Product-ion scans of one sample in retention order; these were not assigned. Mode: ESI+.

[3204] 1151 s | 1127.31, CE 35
[926.96, 7]|[979.63, 8]|[997.55, 8]|[1066.33, 4]|[1067.68, 24]|[1068.61, 100]|
[1069.72, 11]|[1108.67, 26]

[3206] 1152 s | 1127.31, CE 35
[865.77, 8]|[866.69, 8]|[901.51, 4]|[951.14, 6]|[997.67, 7]|[1024.73, 7]|
[1040.50, 6]|[1068.08, 47]|[1068.77, 100]|[1069.82, 9]|[1108.58, 24]|[1109.73, 9]

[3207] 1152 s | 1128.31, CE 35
[548.31, 12]|[666.47, 10]|[686.36, 5]|[726.54, 13]|[783.46, 8]|[918.40, 6]|
[997.26, 6]|[997.87, 9]|[1063.39, 7]|[1067.65, 8]|[1068.62, 15]|[1069.74, 100]|
[1070.80, 8]|[1091.55, 8]|[1099.87, 5]|[1107.06, 8]|[1109.57, 26]

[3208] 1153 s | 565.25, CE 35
[159.04, 20]|[214.39, 7]|[222.02, 25]|[294.35, 29]|[316.00, 10]|[350.16, 10]|
[350.94, 9]|[353.40, 15]|[357.19, 45]|[384.33, 11]|[385.09, 22]|[389.03, 21]|
[402.59, 34]|[403.30, 18]|[428.83, 21]|[433.79, 44]|[459.11, 44]|[459.81, 54]|
[467.99, 63]|[476.34, 41]|[477.31, 39]|[485.33, 41]|[490.34, 66]|[499.23, 40]|
[519.14, 39]|[527.62, 29]|[537.25, 90]|[542.19, 12]|[543.36, 58]|[547.20, 100]

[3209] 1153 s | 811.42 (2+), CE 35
[666.06, 23]|[666.94, 5]|[680.01, 74]|[680.91, 14]|[722.61, 21]|[727.57, 8]|
[728.52, 4]|[736.56, 100]|[737.56, 19]|[788.10, 17]|[793.17, 8]|[794.07, 4]|
[994.29, 7]|[1065.35, 10]|[1066.44, 7]|[1164.49, 20]|[1165.49, 17]|[1221.51, 10]|
[1222.51, 9]

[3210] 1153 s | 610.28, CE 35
[195.11, 16]|[236.15, 10]|[365.23, 15]|[366.21, 5]|[368.18, 11]|[397.23, 97]|
[398.20, 26]|[436.14, 14]|[448.19, 100]|[449.17, 22]|[577.21, 23]|[578.23, 9]

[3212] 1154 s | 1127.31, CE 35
[942.33, 6]|[997.56, 9]|[1039.84, 5]|[1067.63, 14]|[1068.66, 100]|[1069.58, 12]|
[1108.52, 20]|[1109.23, 6]

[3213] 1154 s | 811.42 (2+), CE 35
[666.04, 25]|[680.05, 74]|[680.93, 15]|[722.32, 9]|[723.02, 12]|[727.65, 5]|
[736.57, 100]|[737.46, 16]|[788.08, 17]|[793.15, 7]|[793.96, 5]|[994.28, 5]|
[1065.43, 10]|[1066.45, 6]|[1164.49, 19]|[1165.49, 13]|[1166.47, 5]|[1221.47, 11]|
[1222.52, 7]

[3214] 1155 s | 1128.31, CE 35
[656.32, 5]|[741.55, 5]|[801.62, 7]|[939.11, 4]|[951.50, 7]|[952.71, 9]|
[966.32, 7]|[998.35, 7]|[1041.92, 6]|[1069.53, 100]|[1070.61, 8]|[1109.20, 41]

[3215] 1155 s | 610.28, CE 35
[195.09, 19]|[236.16, 10]|[365.23, 13]|[366.32, 4]|[368.15, 12]|[397.27, 100]|
[398.26, 21]|[436.10, 14]|[448.22, 98]|[449.22, 25]|[577.27, 21]|[578.28, 9]

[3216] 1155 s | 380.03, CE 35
[310.15, 12]|[311.16, 36]|[312.02, 100]

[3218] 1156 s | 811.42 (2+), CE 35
[308.15, 6]|[665.79, 18]|[666.50, 21]|[680.01, 90]|[680.94, 17]|[722.64, 25]|
[723.47, 6]|[728.04, 8]|[736.24, 64]|[736.96, 100]|[788.10, 25]|[788.94, 6]|
[793.16, 10]|[793.96, 6]|[994.43, 9]|[1065.42, 13]|[1066.43, 9]|[1164.46, 26]|
[1165.46, 19]|[1166.47, 5]|[1221.50, 15]|[1222.47, 12]

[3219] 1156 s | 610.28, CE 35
[195.11, 16]|[236.12, 10]|[365.27, 14]|[366.26, 5]|[368.17, 12]|[397.25, 100]|
[398.22, 21]|[436.18, 12]|[448.19, 97]|[449.22, 23]|[577.24, 23]|[578.33, 9]

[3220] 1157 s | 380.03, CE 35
[310.09, 12]|[311.08, 42]|[311.94, 100]

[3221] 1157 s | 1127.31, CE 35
[769.47, 7]|[1039.64, 9]|[1067.89, 17]|[1068.57, 100]|[1069.49, 13]|[1108.57, 30]

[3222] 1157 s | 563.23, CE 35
[164.94, 8]|[212.24, 12]|[252.32, 8]|[254.53, 8]|[302.60, 25]|[307.39, 10]|
[343.37, 25]|[359.35, 14]|[365.13, 25]|[371.94, 8]|[385.76, 10]|[387.45, 11]|
[398.31, 16]|[400.50, 40]|[423.95, 17]|[441.36, 30]|[442.73, 7]|[450.27, 8]|
[457.25, 19]|[458.52, 12]|[474.87, 17]|[476.26, 21]|[478.83, 17]|[490.28, 17]|
[513.40, 12]|[516.12, 12]|[518.14, 25]|[525.41, 28]|[526.32, 15]|[531.73, 100]|
[533.73, 61]|[534.64, 13]|[541.34, 50]|[544.62, 27]|[549.99, 38]|[553.25, 9]

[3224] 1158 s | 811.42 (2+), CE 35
[666.02, 19]|[667.01, 5]|[680.04, 76]|[680.95, 12]|[722.60, 22]|[723.44, 4]|
[728.05, 5]|[736.58, 100]|[737.44, 16]|[787.82, 9]|[788.53, 14]|[793.01, 9]|
[793.96, 4]|[994.36, 5]|[1065.42, 9]|[1066.43, 7]|[1164.46, 22]|[1165.46, 16]|
[1166.49, 5]|[1221.47, 11]|[1222.54, 8]

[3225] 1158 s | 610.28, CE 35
[195.08, 14]|[236.16, 9]|[365.18, 15]|[366.20, 5]|[368.20, 12]|[397.21, 100]|
[398.30, 22]|[436.17, 13]|[448.18, 98]|[449.26, 22]|[577.23, 24]|[578.29, 7]

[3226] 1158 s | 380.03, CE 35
[309.99, 8]|[311.01, 28]|[311.94, 100]

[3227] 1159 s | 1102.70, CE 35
[339.21, 11]|[340.34, 4]|[485.25, 15]|[486.21, 16]|[487.10, 4]|[504.43, 8]|
[607.15, 10]|[608.31, 9]|[647.47, 20]|[648.43, 29]|[665.19, 48]|[666.33, 100]|
[892.32, 11]|[893.37, 7]|[971.47, 5]|[1044.40, 38]|[1084.51, 41]

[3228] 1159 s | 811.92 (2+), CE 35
[666.20, 25]|[667.11, 11]|[680.17, 73]|[681.02, 34]|[722.89, 19]|[723.55, 9]|
[727.77, 5]|[728.55, 7]|[736.73, 100]|[737.42, 51]|[788.51, 26]|[793.54, 9]|
[995.47, 5]|[1065.32, 7]|[1066.41, 14]|[1164.48, 12]|[1165.47, 25]|[1166.46, 10]|
[1221.61, 6]|[1222.54, 14]|[1223.49, 6]

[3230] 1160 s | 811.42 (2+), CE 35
[666.11, 18]|[666.90, 4]|[679.78, 32]|[680.43, 43]|[722.61, 15]|[727.67, 6]|
[736.60, 100]|[737.42, 15]|[787.74, 7]|[788.48, 12]|[793.04, 7]|[1065.38, 7]|
[1066.46, 6]|[1164.50, 19]|[1165.51, 15]|[1166.50, 4]|[1221.54, 11]|[1222.51, 8]

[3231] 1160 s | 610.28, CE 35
[195.10, 18]|[236.24, 10]|[365.16, 14]|[366.20, 4]|[368.27, 12]|[397.20, 100]|
[398.23, 24]|[436.10, 13]|[448.17, 99]|[449.23, 21]|[577.22, 24]|[578.23, 7]

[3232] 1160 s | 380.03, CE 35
[310.15, 12]|[311.22, 39]|[311.99, 100]

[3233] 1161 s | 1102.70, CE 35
[339.12, 10]|[485.30, 16]|[486.21, 27]|[487.14, 6]|[504.28, 6]|[505.25, 5]|
[599.65, 5]|[607.27, 5]|[608.29, 12]|[647.26, 27]|[648.32, 27]|[665.31, 71]|
[666.28, 100]|[746.29, 4]|[860.42, 4]|[892.17, 15]|[893.30, 5]|[971.46, 4]|
[1044.46, 25]|[1084.51, 42]

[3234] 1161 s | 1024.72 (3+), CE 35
[908.68, 18]|[919.81, 25]|[930.46, 19]|[934.78, 28]|[940.73, 20]|[958.56, 33]|
[960.67, 36]|[964.06, 42]|[967.75, 22]|[969.32, 25]|[970.32, 62]|[976.49, 44]|
[987.17, 19]|[995.35, 20]|[999.15, 72]|[1000.04, 22]|[1000.81, 32]|[1002.97, 24]|
[1003.78, 18]|[1009.06, 19]|[1242.42, 17]|[1333.09, 21]|[1334.12, 17]|[1341.71, 31]|
[1342.35, 37]|[1343.07, 24]|[1370.80, 34]|[1376.27, 18]|[1398.87, 23]|[1399.71, 32]|
[1445.68, 35]|[1451.36, 24]|[1452.22, 19]|[1453.81, 42]|[1454.70, 100]|[1455.80, 23]

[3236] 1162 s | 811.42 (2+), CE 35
[665.76, 11]|[666.51, 14]|[680.02, 64]|[680.99, 10]|[722.28, 8]|[722.99, 10]|
[727.60, 6]|[736.55, 100]|[737.51, 16]|[788.07, 15]|[793.49, 8]|[994.36, 5]|
[1065.44, 10]|[1066.51, 7]|[1164.48, 18]|[1165.49, 13]|[1166.51, 5]|[1221.52, 11]|
[1222.57, 8]

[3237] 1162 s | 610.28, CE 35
[195.10, 17]|[236.10, 9]|[365.23, 14]|[366.29, 4]|[368.19, 10]|[397.22, 100]|
[398.25, 24]|[436.12, 13]|[448.16, 98]|[449.26, 20]|[577.19, 24]|[578.33, 8]

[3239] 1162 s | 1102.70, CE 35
[339.10, 10]|[340.18, 7]|[391.17, 6]|[392.20, 6]|[485.21, 17]|[486.20, 23]|
[487.06, 8]|[504.16, 5]|[607.13, 9]|[608.37, 14]|[632.23, 5]|[633.40, 5]|
[647.19, 34]|[648.30, 33]|[665.16, 79]|[666.25, 100]|[745.35, 6]|[746.32, 5]|
[892.21, 17]|[893.24, 7]|[989.45, 6]|[1043.45, 5]|[1044.41, 26]|[1084.61, 38]

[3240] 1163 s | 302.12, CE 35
[97.16, 6]|[109.22, 5]|[127.11, 12]|[140.11, 100]|[145.03, 22]|[162.97, 41]|
[182.20, 25]|[205.08, 11]|[206.13, 17]|[248.12, 7]|[266.11, 14]|[284.03, 50]

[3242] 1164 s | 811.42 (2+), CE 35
[665.77, 10]|[666.50, 16]|[680.04, 63]|[681.01, 10]|[722.32, 7]|[723.04, 12]|
[727.70, 6]|[736.54, 100]|[737.43, 22]|[787.77, 7]|[788.48, 10]|[793.10, 7]|
[794.06, 4]|[994.40, 5]|[1065.42, 10]|[1066.40, 5]|[1164.51, 19]|[1165.49, 15]|
[1221.50, 11]|[1222.57, 7]

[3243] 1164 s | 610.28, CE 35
[195.10, 19]|[236.25, 10]|[365.18, 14]|[366.19, 6]|[368.14, 12]|[397.21, 97]|
[398.21, 21]|[436.18, 12]|[448.22, 100]|[449.27, 27]|[577.18, 22]|[578.28, 9]

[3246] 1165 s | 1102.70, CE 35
[339.23, 10]|[485.31, 17]|[486.31, 17]|[487.28, 4]|[504.28, 10]|[505.15, 4]|
[537.27, 4]|[607.15, 5]|[608.26, 9]|[647.32, 18]|[648.39, 24]|[665.24, 85]|
[666.25, 100]|[834.27, 4]|[835.34, 6]|[892.33, 6]|[893.31, 8]|[970.60, 5]|
[971.38, 6]|[989.67, 6]|[1043.78, 11]|[1044.48, 27]|[1083.49, 5]|[1084.53, 50]

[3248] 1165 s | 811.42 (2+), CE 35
[665.80, 13]|[666.51, 16]|[680.05, 75]|[680.97, 10]|[722.60, 19]|[727.64, 6]|
[736.57, 100]|[737.42, 16]|[788.05, 15]|[788.86, 4]|[793.48, 6]|[994.39, 5]|
[1065.39, 9]|[1066.39, 6]|[1164.49, 20]|[1165.49, 15]|[1221.49, 13]|[1222.49, 9]

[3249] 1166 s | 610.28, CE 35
[195.08, 16]|[236.18, 9]|[365.25, 15]|[368.15, 13]|[397.22, 97]|[398.19, 26]|
[434.16, 4]|[436.18, 14]|[448.18, 100]|[449.20, 23]|[577.18, 25]|[578.28, 9]

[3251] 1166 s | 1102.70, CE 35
[339.20, 9]|[391.21, 5]|[485.32, 21]|[486.27, 17]|[487.34, 4]|[504.14, 6]|
[505.21, 5]|[607.28, 8]|[608.34, 12]|[647.19, 18]|[648.33, 29]|[665.24, 65]|
[666.33, 100]|[746.03, 4]|[860.24, 5]|[892.45, 7]|[893.42, 7]|[971.47, 8]|
[989.01, 5]|[1044.41, 21]|[1059.97, 5]|[1084.60, 52]

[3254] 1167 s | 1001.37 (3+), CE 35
[902.92, 36]|[906.63, 23]|[910.32, 39]|[913.27, 21]|[915.71, 35]|[916.53, 22]|
[921.94, 72]|[933.31, 21]|[939.77, 24]|[942.27, 39]|[945.66, 82]|[946.52, 25]|
[947.32, 26]|[951.68, 91]|[957.37, 96]|[966.60, 24]|[970.91, 39]|[971.87, 29]|
[974.97, 29]|[978.02, 58]|[980.37, 85]|[981.11, 20]|[983.86, 100]|[1309.15, 43]|
[1309.96, 23]|[1317.13, 24]|[1318.20, 72]|[1353.90, 22]|[1373.42, 27]|[1382.58, 22]|
[1419.41, 23]|[1420.45, 19]|[1427.18, 34]|[1428.18, 24]|[1435.77, 35]|[1444.95, 38]

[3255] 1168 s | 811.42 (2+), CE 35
[665.76, 14]|[666.51, 11]|[680.01, 65]|[680.94, 11]|[722.60, 16]|[727.65, 8]|
[736.53, 100]|[737.43, 19]|[788.05, 17]|[793.07, 6]|[793.88, 5]|[994.37, 4]|
[1065.39, 9]|[1066.41, 6]|[1164.46, 19]|[1165.49, 11]|[1221.47, 12]|[1222.49, 8]

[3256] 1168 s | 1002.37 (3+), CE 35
[891.78, 21]|[902.78, 18]|[910.17, 28]|[916.30, 42]|[917.98, 17]|[922.03, 61]|
[922.81, 22]|[940.80, 39]|[941.61, 15]|[945.89, 34]|[946.93, 27]|[951.79, 52]|
[952.43, 29]|[957.81, 62]|[961.77, 17]|[967.94, 18]|[970.84, 19]|[971.63, 18]|
[972.25, 30]|[974.99, 30]|[977.97, 42]|[978.73, 25]|[980.63, 58]|[981.47, 27]|
[984.25, 100]|[1309.07, 19]|[1309.88, 35]|[1317.70, 26]|[1318.65, 50]|[1362.64, 16]|
[1382.12, 17]|[1420.42, 19]|[1427.12, 20]|[1428.21, 23]|[1436.03, 32]|[1437.18, 16]

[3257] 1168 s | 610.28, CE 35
[195.15, 17]|[236.16, 9]|[365.19, 15]|[368.15, 11]|[397.21, 100]|[398.19, 21]|
[436.10, 14]|[448.18, 99]|[449.21, 19]|[577.17, 24]|[578.16, 8]

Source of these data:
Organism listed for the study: Spinacia oleracea
Mass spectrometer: LTQ-FT (Thermo Fisher Scientific)
Sample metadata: cultivar: Kanaji; treatment: normal film; organism: Spinacia oleracea; tissue: leaf
